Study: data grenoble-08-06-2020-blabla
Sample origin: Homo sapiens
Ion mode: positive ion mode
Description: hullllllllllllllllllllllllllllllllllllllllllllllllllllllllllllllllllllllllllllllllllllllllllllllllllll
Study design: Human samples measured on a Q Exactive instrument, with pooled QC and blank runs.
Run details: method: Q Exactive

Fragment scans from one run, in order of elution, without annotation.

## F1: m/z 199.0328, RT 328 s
74.0983 (161), 78.9989 (68), 97.0096 (216), 100.0777 (42), 106.9940 (340), 125.0047 (999), 130.0100 (37), 148.0207 (71), 158.0053 (390), 176.0162 (374)

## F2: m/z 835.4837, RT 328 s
70.0670 (999), 84.0464 (322), 84.0828 (661), 86.0985 (547), 110.0734 (546), 120.0830 (653), 129.1045 (316), 136.0780 (262), 159.0941 (243), 835.4904 (310)

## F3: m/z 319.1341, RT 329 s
170.0238 (266), 227.1213 (164), 228.1062 (109), 240.0920 (107), 241.1015 (149), 255.1165 (691), 256.1004 (387), 283.1124 (208), 301.1226 (999), 302.1069 (832)

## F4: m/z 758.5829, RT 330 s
60.0826 (87), 71.0748 (34), 86.0984 (358), 98.9862 (28), 104.1091 (24), 125.0020 (231), 184.0763 (999), 758.5803 (591)

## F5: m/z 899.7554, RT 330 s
70.0670 (999), 84.0464 (269), 84.0828 (616), 86.0984 (457), 110.0734 (548), 112.0891 (153), 120.0830 (626), 129.1045 (292), 136.0781 (229), 159.0941 (248)

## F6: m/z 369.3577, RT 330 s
69.0717 (90), 81.0718 (203), 83.0875 (94), 95.0876 (216), 107.0875 (91), 109.1032 (186), 135.1189 (148), 147.1191 (234), 161.1348 (167), 369.3570 (999)

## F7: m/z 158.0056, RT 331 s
78.9989 (103), 97.0096 (386), 106.9940 (240), 112.1141 (24), 120.0257 (36), 125.0047 (999), 130.0101 (30), 148.0208 (103)

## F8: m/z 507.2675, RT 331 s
133.1033 (577), 135.1189 (301), 145.1034 (329), 147.1191 (394), 295.2100 (726), 313.2206 (686), 331.2312 (351), 471.2450 (571), 489.2555 (999), 507.2668 (972)

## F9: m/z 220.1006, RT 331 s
103.0563 (137), 105.0719 (697), 107.0514 (134), 120.0829 (131), 129.0718 (118), 130.0671 (140), 146.0983 (151), 156.0831 (157), 174.0940 (904), 220.0999 (999)

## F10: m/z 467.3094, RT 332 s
91.0562 (29), 117.0720 (93), 120.0829 (55), 155.1202 (999), 183.1156 (183), 250.1623 (121), 268.1736 (162), 285.2000 (258), 467.3087 (571)

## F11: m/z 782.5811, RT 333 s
60.0825 (86), 71.0748 (35), 86.0983 (405), 98.9863 (35), 104.1090 (23), 125.0019 (243), 146.9839 (24), 184.0762 (999), 782.5801 (742)

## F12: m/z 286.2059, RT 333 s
57.0352 (21), 60.0825 (126), 85.0303 (999), 97.1032 (31), 125.0980 (37), 227.1313 (90), 286.2054 (651)

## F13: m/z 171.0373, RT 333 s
55.0559 (106), 72.0462 (397), 78.9990 (169), 83.0875 (124), 89.0729 (491), 97.0096 (979), 120.0257 (473), 130.0100 (383), 148.0207 (999), 148.9792 (123)

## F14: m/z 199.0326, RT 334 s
74.0982 (152), 78.9989 (89), 97.0096 (236), 106.9940 (349), 125.0046 (999), 148.0207 (84), 153.0934 (71), 158.0053 (404), 176.0161 (376), 181.0886 (86)

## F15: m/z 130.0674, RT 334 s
56.0511 (11), 60.9882 (17), 78.9988 (54), 84.0463 (139), 84.0827 (167), 97.0096 (479), 103.0563 (23), 120.0256 (152), 130.0672 (999)

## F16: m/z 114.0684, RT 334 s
68.0513 (122), 72.9389 (47), 73.0486 (88), 86.0619 (31), 86.0732 (112), 90.9496 (30), 91.0029 (46), 91.0593 (349), 104.0838 (31), 114.0682 (999)

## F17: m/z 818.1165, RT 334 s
70.0670 (535), 84.0464 (179), 84.0827 (397), 86.0984 (352), 103.0563 (101), 110.0734 (323), 120.0829 (999), 129.1044 (182), 136.0780 (128), 159.0943 (137)

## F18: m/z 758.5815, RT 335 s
60.0825 (71), 71.0748 (34), 86.0984 (349), 98.9862 (24), 104.1090 (22), 125.0019 (228), 184.0762 (999), 758.5802 (599)

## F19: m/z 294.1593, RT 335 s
69.0353 (999), 87.0460 (957), 105.0566 (279), 155.0730 (232), 160.0630 (95), 161.0670 (97), 173.0834 (357), 191.0943 (400), 259.1214 (152), 277.1318 (150)

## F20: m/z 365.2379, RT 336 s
61.0302 (56), 97.0667 (63), 121.0669 (247), 145.1035 (59), 147.1190 (83), 185.1353 (59), 269.1938 (237), 329.2158 (64), 347.2267 (65), 365.2376 (999)

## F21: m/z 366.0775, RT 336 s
65.0404 (36), 92.0514 (281), 121.0669 (55), 122.0622 (100), 152.0730 (45), 270.1970 (53), 293.0764 (26), 318.0719 (21), 336.0299 (22), 366.0771 (999)

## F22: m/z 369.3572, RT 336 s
69.0717 (95), 81.0717 (190), 93.0718 (90), 95.0875 (192), 105.0719 (100), 109.1032 (178), 135.1190 (136), 147.1191 (247), 161.1349 (183), 369.3570 (999)

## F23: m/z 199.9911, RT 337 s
55.9361 (642), 110.0620 (481), 128.9528 (989), 135.9475 (356), 138.0570 (999), 146.9635 (993), 153.9980 (518), 158.9637 (553), 167.0061 (769), 182.0297 (522)

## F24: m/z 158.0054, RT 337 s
78.9989 (118), 97.0096 (404), 106.9940 (245), 120.0257 (34), 125.0047 (999), 130.0100 (39), 148.0208 (113), 158.0052 (20)

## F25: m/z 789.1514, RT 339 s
70.0670 (399), 84.0825 (350), 86.0983 (727), 110.0735 (226), 120.0828 (682), 125.0020 (252), 184.0761 (999), 185.0795 (178), 406.0690 (371), 763.7234 (221)

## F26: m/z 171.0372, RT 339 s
55.0559 (86), 72.0462 (419), 78.9988 (150), 83.0873 (114), 89.0729 (488), 97.0096 (874), 120.0256 (444), 130.0100 (417), 148.0207 (999), 148.9791 (92)

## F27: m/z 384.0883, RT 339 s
107.0749 (33), 122.0621 (85), 138.0571 (999), 152.0730 (43), 153.0807 (196), 154.0521 (45), 168.0680 (27), 200.0406 (775), 384.0876 (137)

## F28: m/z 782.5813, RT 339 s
60.0825 (87), 70.0670 (108), 84.0827 (74), 86.0984 (429), 110.0733 (58), 120.0829 (153), 125.0020 (214), 184.0763 (999), 769.3014 (55), 782.5809 (530)

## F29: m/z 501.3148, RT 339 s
70.0670 (85), 83.0874 (42), 94.0670 (50), 126.0936 (45), 138.0933 (51), 148.1142 (213), 180.1046 (999), 209.1316 (334), 305.1904 (274), 501.3151 (252)

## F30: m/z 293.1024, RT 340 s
56.0512 (48), 74.0618 (114), 86.0619 (163), 88.0413 (106), 102.0569 (58), 114.0570 (145), 132.0676 (749), 160.0629 (999), 183.0529 (73), 293.1023 (475)

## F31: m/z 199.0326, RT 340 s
74.0983 (156), 78.9989 (78), 97.0096 (239), 100.0776 (35), 106.9940 (360), 125.0046 (999), 130.0103 (41), 148.0208 (93), 158.0052 (428), 176.0162 (375)

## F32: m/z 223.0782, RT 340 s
73.0301 (350), 79.0560 (330), 83.0876 (404), 149.0261 (402), 155.9771 (498), 177.1305 (391), 177.9589 (485), 178.9726 (333), 200.0017 (301), 200.9754 (999)

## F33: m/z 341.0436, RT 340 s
148.0209 (539), 169.0466 (333), 185.0415 (416), 197.0422 (563), 213.0374 (303), 215.0527 (999), 238.0695 (481), 276.9997 (999), 300.0157 (360), 318.0277 (430)

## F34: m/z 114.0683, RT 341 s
68.0512 (143), 72.9389 (45), 73.0485 (93), 86.0620 (22), 86.0732 (98), 90.9496 (30), 91.0030 (34), 91.0593 (347), 104.0841 (27), 114.0683 (999)

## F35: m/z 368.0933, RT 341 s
65.0403 (88), 92.0514 (691), 122.0621 (276), 138.0571 (48), 140.0728 (85), 152.0729 (255), 170.0836 (25), 184.0455 (256), 185.0550 (41), 368.0929 (999)

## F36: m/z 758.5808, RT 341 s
60.0825 (84), 71.0748 (36), 86.0984 (366), 98.9862 (24), 104.1090 (25), 125.0019 (223), 184.0762 (999), 758.5797 (592)

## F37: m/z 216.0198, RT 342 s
137.0188 (15), 138.0569 (31), 151.0205 (10), 151.9418 (21), 165.0143 (190), 166.0221 (381), 170.1201 (29), 198.1151 (12), 198.1520 (11), 216.0196 (999)

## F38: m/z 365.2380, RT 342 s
67.9200 (73), 93.0717 (67), 97.0666 (62), 121.0668 (204), 131.0874 (50), 145.1034 (55), 147.1187 (67), 175.1150 (53), 269.1930 (214), 365.2374 (999)

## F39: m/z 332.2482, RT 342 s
60.0825 (111), 69.0717 (56), 85.0303 (999), 103.0410 (32), 135.1187 (21), 144.1041 (39), 145.0518 (54), 153.1298 (29), 332.2480 (899)

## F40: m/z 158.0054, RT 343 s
78.9989 (107), 97.0096 (405), 106.9940 (250), 120.0257 (34), 125.0046 (999), 130.0100 (39), 148.0208 (114), 158.0056 (21)

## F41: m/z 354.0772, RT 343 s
53.0403 (47), 80.0513 (42), 108.0465 (46), 110.0621 (312), 126.0571 (481), 138.0571 (326), 156.0679 (84), 170.0296 (297), 185.0548 (119), 354.0769 (999)

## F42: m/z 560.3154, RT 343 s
85.0302 (176), 253.1984 (200), 283.2097 (182), 295.2102 (367), 301.2206 (235), 313.2204 (356), 331.2314 (457), 349.2423 (661), 525.2766 (247), 560.3160 (999)

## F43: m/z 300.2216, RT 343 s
60.0826 (104), 69.0717 (72), 85.0303 (999), 99.0461 (177), 111.1188 (31), 139.1138 (52), 144.1039 (32), 241.1472 (93), 276.9995 (22), 300.2213 (789)

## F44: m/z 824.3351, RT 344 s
70.0670 (602), 84.0463 (253), 84.0827 (447), 86.0984 (388), 110.0734 (419), 120.0829 (999), 129.1044 (227), 136.0779 (172), 207.1161 (249), 824.3466 (307)

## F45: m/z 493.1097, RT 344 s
65.0404 (47), 92.0514 (507), 122.0622 (203), 138.0573 (37), 140.0728 (76), 152.0729 (260), 170.0844 (42), 184.0456 (245), 185.0549 (49), 368.0930 (999)

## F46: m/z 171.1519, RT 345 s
72.0462 (340), 78.9989 (148), 83.0875 (94), 89.0729 (442), 97.0096 (863), 120.0257 (404), 130.0100 (389), 148.0208 (999), 148.9793 (203), 171.1518 (564)

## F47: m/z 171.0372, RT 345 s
72.0462 (363), 78.9989 (135), 83.0875 (111), 89.0729 (443), 97.0096 (792), 120.0257 (396), 130.0101 (379), 148.0208 (999), 148.9790 (76), 171.0371 (65)

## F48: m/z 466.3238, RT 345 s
76.0412 (250), 95.0875 (124), 105.0720 (122), 209.1360 (163), 319.2468 (175), 337.2576 (258), 412.2906 (758), 430.3016 (999), 448.3123 (280), 466.3236 (439)

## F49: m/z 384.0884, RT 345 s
107.0748 (26), 122.0622 (80), 138.0572 (999), 152.0728 (40), 153.0809 (214), 154.0520 (52), 167.0064 (22), 200.0407 (796), 384.0880 (146)

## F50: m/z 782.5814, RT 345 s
60.0825 (91), 70.0669 (24), 71.0748 (47), 86.0984 (437), 98.9861 (36), 104.1088 (29), 120.0828 (21), 125.0020 (248), 184.0762 (999), 782.5807 (735)

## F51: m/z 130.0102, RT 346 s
60.9881 (38), 78.9989 (130), 84.0463 (264), 84.0827 (369), 97.0096 (999), 120.0257 (331)

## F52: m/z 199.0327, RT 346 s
74.0983 (151), 78.9989 (85), 97.0096 (221), 100.0777 (38), 106.9939 (402), 125.0046 (999), 130.0101 (38), 148.0208 (71), 158.0053 (462), 176.0161 (393)

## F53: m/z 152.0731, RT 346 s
88.0062 (59), 92.0513 (19), 97.0115 (42), 110.0621 (915), 111.0224 (29), 111.0460 (40), 134.0622 (27), 152.0730 (999)

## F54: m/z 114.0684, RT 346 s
68.0513 (128), 72.0461 (21), 72.9391 (38), 73.0487 (46), 86.0619 (26), 86.0733 (100), 91.0029 (59), 91.0593 (146), 104.0837 (24), 114.0682 (999)

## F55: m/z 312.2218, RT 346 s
60.0825 (115), 67.0560 (71), 81.0717 (28), 85.0303 (999), 109.1032 (63), 133.1033 (34), 144.1040 (25), 151.1140 (33), 253.1469 (23), 312.2215 (699)

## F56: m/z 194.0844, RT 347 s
55.0195 (31), 58.0668 (55), 94.0671 (525), 101.0253 (81), 106.0671 (47), 130.0673 (306), 135.0462 (192), 148.0780 (999), 176.0733 (294), 194.0840 (27)

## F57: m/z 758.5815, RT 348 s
60.0825 (78), 71.0748 (35), 86.0984 (388), 98.9862 (28), 104.1089 (23), 125.0019 (237), 184.0763 (999), 758.5798 (611)

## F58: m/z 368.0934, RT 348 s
65.0404 (78), 92.0515 (783), 122.0621 (247), 138.0573 (44), 140.0731 (86), 152.0730 (225), 170.0838 (45), 184.0455 (222), 324.0067 (58), 368.0930 (999)

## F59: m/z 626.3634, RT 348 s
76.0412 (324), 81.0718 (138), 133.1034 (146), 201.1668 (160), 321.2623 (179), 339.2734 (192), 414.3064 (651), 432.3172 (999), 450.3280 (471), 626.3632 (198)

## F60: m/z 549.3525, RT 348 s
164.0731 (41), 226.1502 (37), 227.1573 (62), 241.1734 (52), 271.1481 (78), 285.1642 (59), 299.1800 (572), 300.1877 (912), 424.2643 (44), 549.3517 (999)

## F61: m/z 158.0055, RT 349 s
78.9989 (106), 97.0096 (395), 106.9940 (231), 112.1142 (23), 120.0257 (36), 125.0047 (999), 130.0102 (39), 148.0207 (108), 158.0055 (23)

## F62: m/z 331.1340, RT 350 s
199.1260 (119), 210.0959 (179), 225.1056 (306), 227.1213 (672), 253.1011 (257), 269.1325 (976), 271.1117 (999), 287.1432 (740), 313.1229 (525), 331.1332 (220)

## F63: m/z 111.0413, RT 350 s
55.0559 (42), 68.0513 (75), 79.0009 (49), 82.0543 (29), 83.0622 (94), 87.0060 (211), 88.0062 (999), 97.0116 (825), 99.0157 (70), 106.0166 (69)

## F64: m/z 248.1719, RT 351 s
61.0125 (234), 69.0717 (288), 95.0876 (141), 97.0669 (154), 107.0874 (125), 135.1190 (379), 153.1297 (499), 171.1408 (141), 224.9313 (142), 231.1449 (999)

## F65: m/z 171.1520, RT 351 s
72.0463 (389), 78.9989 (159), 83.0875 (105), 89.0729 (443), 97.0096 (910), 120.0257 (469), 130.0101 (378), 148.0208 (999), 148.9793 (178), 171.1519 (635)

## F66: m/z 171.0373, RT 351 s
72.0463 (365), 78.9989 (133), 83.0874 (112), 89.0729 (396), 97.0096 (823), 120.0257 (443), 130.0101 (367), 148.0208 (999), 148.9794 (98), 171.0370 (81)

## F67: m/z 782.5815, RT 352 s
60.0825 (85), 70.0671 (21), 71.0748 (39), 86.0984 (404), 98.9861 (32), 104.1092 (27), 125.0020 (230), 184.0763 (999), 782.5805 (742)

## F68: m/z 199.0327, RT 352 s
74.0983 (146), 78.9990 (85), 97.0097 (218), 100.0778 (41), 106.9940 (380), 125.0047 (999), 130.0101 (42), 148.0208 (79), 158.0054 (432), 176.0162 (364)

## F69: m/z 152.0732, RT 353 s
88.0062 (75), 92.0518 (18), 93.0356 (19), 97.0116 (70), 110.0621 (890), 111.0224 (35), 111.0462 (32), 134.0622 (28), 152.0730 (999)

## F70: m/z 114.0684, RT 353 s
68.0513 (113), 72.0463 (13), 72.9389 (32), 86.0618 (27), 86.0732 (123), 90.9497 (16), 91.0030 (53), 91.0593 (28), 104.0838 (31), 114.0682 (999)

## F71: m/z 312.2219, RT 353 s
57.0351 (27), 60.0825 (95), 67.0560 (43), 81.0719 (59), 85.0304 (999), 109.1031 (60), 130.0674 (106), 144.1045 (27), 253.1470 (35), 312.2217 (730)

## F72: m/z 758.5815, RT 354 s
60.0826 (84), 71.0748 (36), 86.0984 (396), 98.9862 (25), 104.1090 (30), 125.0020 (252), 184.0763 (999), 758.5800 (642)

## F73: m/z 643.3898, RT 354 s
76.0412 (426), 95.0873 (179), 161.1354 (179), 321.2639 (212), 339.2734 (244), 414.3073 (439), 432.3183 (451), 450.3275 (604), 467.3271 (225), 626.3623 (999)

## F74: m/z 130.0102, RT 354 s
56.0512 (21), 60.9884 (32), 78.9989 (110), 84.0463 (251), 84.0827 (329), 97.0097 (999), 103.0563 (31), 120.0257 (355), 125.0048 (27)

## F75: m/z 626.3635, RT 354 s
76.0412 (415), 81.0718 (155), 107.0877 (160), 201.1669 (182), 321.2627 (204), 339.2732 (221), 414.3061 (731), 432.3173 (999), 450.3279 (693), 626.3627 (302)

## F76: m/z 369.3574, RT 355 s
69.0717 (78), 81.0718 (186), 83.0874 (85), 95.0876 (179), 105.0719 (79), 109.1032 (178), 135.1189 (128), 147.1191 (210), 161.1351 (159), 369.3571 (999)

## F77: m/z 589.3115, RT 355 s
55.0559 (55), 83.0873 (37), 209.1106 (33), 238.1131 (35), 269.1321 (33), 297.1278 (554), 346.1956 (27), 404.2040 (29), 464.2251 (435), 589.3103 (999)

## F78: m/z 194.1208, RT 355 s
58.0669 (206), 107.0512 (76), 108.9630 (28), 135.0462 (631), 141.9721 (49), 148.0780 (35), 149.0620 (28), 170.9758 (47), 176.0730 (25), 194.1205 (999)

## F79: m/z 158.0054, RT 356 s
78.9989 (115), 97.0096 (431), 106.9940 (248), 112.1141 (29), 120.0257 (38), 125.0047 (999), 130.0102 (39), 148.0208 (120), 158.0055 (20)

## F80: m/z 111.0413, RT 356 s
55.0559 (46), 56.9664 (40), 68.0514 (73), 83.0510 (40), 83.0624 (128), 87.0061 (215), 88.0062 (999), 97.0116 (878), 99.0152 (49), 106.0170 (86)

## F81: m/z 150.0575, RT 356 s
53.0402 (82), 56.0512 (213), 94.0670 (117), 95.0512 (255), 104.0547 (264), 110.0621 (80), 122.0985 (120), 128.0214 (106), 133.0338 (110), 150.0572 (999)

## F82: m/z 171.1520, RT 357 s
72.0462 (563), 78.9989 (121), 83.0875 (146), 89.0729 (665), 97.0096 (683), 120.0257 (331), 130.0101 (318), 148.0208 (801), 148.9793 (155), 171.1518 (999)

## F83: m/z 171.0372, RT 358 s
55.0560 (157), 72.0462 (801), 78.9988 (204), 83.0875 (211), 89.0729 (942), 97.0096 (817), 120.0256 (466), 130.0100 (427), 148.0208 (999), 148.9793 (99)

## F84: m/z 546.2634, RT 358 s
151.0779 (91), 153.0569 (37), 154.0647 (92), 169.0885 (72), 182.0600 (56), 197.0839 (999), 237.1155 (44), 335.1902 (372), 353.2012 (184), 546.2613 (71)

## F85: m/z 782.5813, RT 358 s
60.0826 (85), 71.0748 (40), 86.0984 (382), 98.9863 (28), 104.1087 (23), 125.0020 (226), 184.0763 (999), 782.5806 (567)

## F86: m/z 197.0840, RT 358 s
81.0717 (50), 111.0461 (93), 123.0825 (83), 136.0539 (108), 137.0617 (73), 151.0777 (280), 154.0647 (354), 169.0886 (208), 182.0602 (194), 197.0838 (999)

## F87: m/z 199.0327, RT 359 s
74.0983 (141), 78.9989 (95), 97.0096 (202), 100.0778 (41), 106.9940 (392), 125.0047 (999), 128.9529 (36), 148.0207 (70), 158.0053 (448), 176.0162 (373)

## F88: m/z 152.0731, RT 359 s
88.0062 (92), 92.0515 (21), 97.0115 (67), 110.0621 (881), 111.0223 (42), 111.0460 (32), 115.9662 (20), 134.0620 (28), 152.0730 (999)

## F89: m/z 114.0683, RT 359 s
68.0513 (127), 69.0716 (27), 72.0462 (21), 72.9389 (40), 86.0619 (22), 86.0732 (111), 90.9495 (20), 91.0031 (57), 104.0840 (33), 114.0682 (999)

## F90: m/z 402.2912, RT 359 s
60.0825 (153), 81.0717 (50), 85.0304 (873), 95.0874 (72), 121.1035 (47), 144.1039 (33), 177.1666 (49), 195.1773 (47), 259.1943 (120), 402.2908 (999)

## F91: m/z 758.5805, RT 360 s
60.0825 (86), 71.0748 (44), 86.0984 (392), 98.9861 (31), 104.1090 (26), 125.0019 (265), 184.0762 (999), 758.5800 (628)

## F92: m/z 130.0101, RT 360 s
60.9882 (28), 78.9990 (113), 84.0463 (248), 84.0827 (337), 85.0087 (26), 88.0777 (23), 97.0096 (999), 120.0256 (328), 125.0047 (20)

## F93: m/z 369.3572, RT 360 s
67.0559 (105), 81.0718 (191), 95.0875 (208), 105.0719 (104), 109.1032 (173), 135.1190 (134), 147.1190 (247), 161.1350 (164), 186.0248 (396), 369.3568 (999)

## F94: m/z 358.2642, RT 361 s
60.0825 (111), 67.0560 (81), 69.0718 (50), 81.0718 (358), 85.0303 (362), 95.0875 (385), 137.1346 (238), 144.1038 (35), 155.1454 (114), 358.2640 (999)

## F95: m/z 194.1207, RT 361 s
58.0669 (179), 82.9350 (34), 107.0512 (90), 135.0462 (629), 138.0681 (24), 141.9726 (66), 148.0777 (23), 170.9758 (55), 176.0729 (26), 194.1205 (999)

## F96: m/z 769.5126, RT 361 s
70.0670 (710), 84.0463 (295), 84.0827 (498), 86.0984 (468), 110.0733 (436), 120.0829 (999), 129.1043 (262), 136.0779 (179), 159.0941 (227), 207.1159 (278)

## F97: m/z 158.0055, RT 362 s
78.9989 (105), 97.0096 (424), 106.9940 (253), 112.1141 (24), 120.0256 (37), 125.0047 (999), 130.0101 (44), 148.0208 (114), 158.0054 (21)

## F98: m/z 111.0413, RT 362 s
55.0558 (45), 68.0512 (50), 77.0145 (47), 83.0622 (100), 87.0060 (246), 88.0062 (999), 97.0116 (822), 99.0155 (67), 100.0135 (43), 106.0171 (92)

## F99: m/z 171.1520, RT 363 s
72.0462 (353), 78.9989 (159), 83.0875 (90), 89.0729 (392), 97.0096 (850), 120.0257 (426), 130.0101 (393), 148.0208 (999), 148.9794 (191), 171.1518 (626)

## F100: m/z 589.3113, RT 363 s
55.0559 (69), 83.0872 (38), 209.1101 (39), 269.1317 (41), 297.1279 (630), 299.1435 (26), 346.1973 (31), 404.2016 (31), 464.2253 (465), 589.3107 (999)
